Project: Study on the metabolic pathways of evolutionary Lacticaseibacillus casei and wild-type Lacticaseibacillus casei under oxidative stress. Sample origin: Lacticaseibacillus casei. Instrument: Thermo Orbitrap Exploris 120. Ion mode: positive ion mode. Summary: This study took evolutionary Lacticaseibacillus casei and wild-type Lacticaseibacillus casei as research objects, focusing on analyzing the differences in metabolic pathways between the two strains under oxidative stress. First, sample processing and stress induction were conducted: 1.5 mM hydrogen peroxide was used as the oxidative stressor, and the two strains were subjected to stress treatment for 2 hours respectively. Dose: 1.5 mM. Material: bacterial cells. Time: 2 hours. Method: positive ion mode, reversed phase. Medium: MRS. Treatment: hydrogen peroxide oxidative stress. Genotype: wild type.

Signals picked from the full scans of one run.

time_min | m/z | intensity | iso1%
1.07 | 242.1862 | 2.3e6 | -
1.07 | 398.2034 | 2.1e6 | -
1.08 | 259.0924 | 1.2e7 | 14
1.08 | 318.1660 | 1.1e7 | 12
1.08 | 232.1291 | 8.8e6 | -
1.08 | 110.0200 | 6.3e6 | -
1.08 | 279.1373 | 4.9e6 | -
1.08 | 288.2030 | 4.5e6 | 15
1.08 | 317.2183 | 3.1e6 | -
1.08 | 270.1925 | 3.0e6 | -
1.08 | 329.1818 | 2.9e6 | 36
1.08 | 387.1839 | 2.3e6 | 60
1.08 | 378.0809 | 2.1e6 | -
1.08 | 577.2465 | 1.3e7 | 28
1.08 | 364.0653 | 9.9e6 | 13
1.08 | 428.2617 | 8.7e6 | 19
1.08 | 299.1714 | 8.4e6 | 26
1.08 | 334.6774 | 5.8e6 | 33
1.08 | 289.1508 | 5.5e6 | -
1.08 | 348.1766 | 5.5e6 | -
1.08 | 388.2073 | 4.7e6 | -
1.08 | 327.1662 | 4.6e6 | -
1.08 | 329.1934 | 4.5e6 | -
1.08 | 320.1821 | 3.9e6 | -
1.08 | 159.1128 | 3.7e6 | -
1.08 | 270.1559 | 3.5e6 | -
1.08 | 181.1259 | 3.3e6 | -
1.08 | 180.1362 | 3.1e6 | -
1.08 | 646.2681 | 3.0e6 | -
1.08 | 129.1021 | 2.9e6 | -
1.08 | 351.1763 | 2.4e6 | -
1.08 | 381.1870 | 2.4e6 | -
1.08 | 374.2399 | 2.4e6 | -
1.08 | 385.6933 | 2.2e6 | -
1.08 | 171.0764 | 2.2e6 | -
1.08 | 187.6234 | 2.2e6 | -
1.08 | 310.1497 | 2.0e6 | -
1.09 | 402.1984 | 9.8e6 | 22
1.09 | 290.1710 | 8.7e6 | 17
1.09 | 209.1282 | 7.8e6 | -
1.09 | 107.5993 | 5.7e6 | -
1.09 | 202.6232 | 5.0e6 | 25
1.09 | 388.1830 | 4.3e6 | -
1.09 | 130.6021 | 3.2e6 | -
1.09 | 345.2132 | 2.6e6 | -
1.09 | 376.1712 | 2.3e6 | -
1.09 | 258.1448 | 2.0e6 | -
1.09 | 245.1493 | 1.9e6 | -
1.09 | 243.0975 | 1.3e7 | 13
1.09 | 276.1552 | 1.1e7 | 11
1.09 | 345.1769 | 8.3e6 | 11
1.09 | 357.1768 | 6.5e6 | 21
1.09 | 311.1237 | 6.5e6 | 16
1.09 | 277.1476 | 6.4e6 | -
1.09 | 225.0869 | 2.6e6 | -
1.09 | 390.1870 | 2.3e6 | -
1.09 | 599.2787 | 2.1e6 | -
1.10 | 414.1983 | 9.2e6 | 23
1.10 | 406.2066 | 8.4e6 | 41
1.10 | 422.2498 | 6.5e6 | 18
1.10 | 434.7171 | 5.4e6 | 49
1.10 | 479.2223 | 2.9e6 | -
1.10 | 631.2695 | 2.9e6 | -
1.10 | 450.7119 | 2.5e6 | -
1.10 | 561.2515 | 2.3e6 | -
1.10 | 152.0567 | 1.4e7 | -
1.10 | 641.3366 | 7.6e6 | 35
1.10 | 494.2355 | 2.1e6 | -
1.11 | 129.1023 | 1.0e7 | 7
1.11 | 143.0814 | 2.7e6 | -
1.11 | 373.1910 | 2.1e6 | -
1.11 | 400.1827 | 7.3e6 | -
1.11 | 552.1798 | 6.3e6 | 26
1.11 | 495.2663 | 3.2e6 | -
1.11 | 355.1975 | 2.9e6 | -
1.12 | 537.1690 | 1.5e7 | 22
1.12 | 138.0914 | 1.4e7 | 8
1.12 | 272.1604 | 6.9e6 | 15
1.12 | 406.1720 | 5.9e6 | 20
1.12 | 248.1369 | 5.7e6 | 26
1.12 | 443.1884 | 4.5e6 | -
1.12 | 209.6366 | 3.3e6 | 26
1.12 | 389.2029 | 2.9e6 | -
1.12 | 87.0935 | 2.7e6 | -
1.12 | 544.2371 | 2.4e6 | -
1.12 | 607.7738 | 4.6e6 | 45
1.12 | 337.1606 | 4.0e6 | -
1.12 | 359.1710 | 3.3e6 | -
1.13 | 320.1817 | 3.7e6 | -
1.13 | 201.6266 | 2.6e6 | 27
1.13 | 213.9797 | 2.4e6 | -
1.13 | 347.1926 | 7.5e6 | 15
1.13 | 157.0972 | 4.8e6 | -
1.13 | 364.1617 | 3.7e6 | 27
1.13 | 562.2348 | 2.6e6 | -
1.14 | 317.1821 | 5.8e6 | 11
1.14 | 288.2029 | 5.7e6 | -
1.14 | 132.0657 | 5.0e6 | -
1.14 | 228.1161 | 4.2e6 | -
1.14 | 392.2034 | 3.7e6 | 40
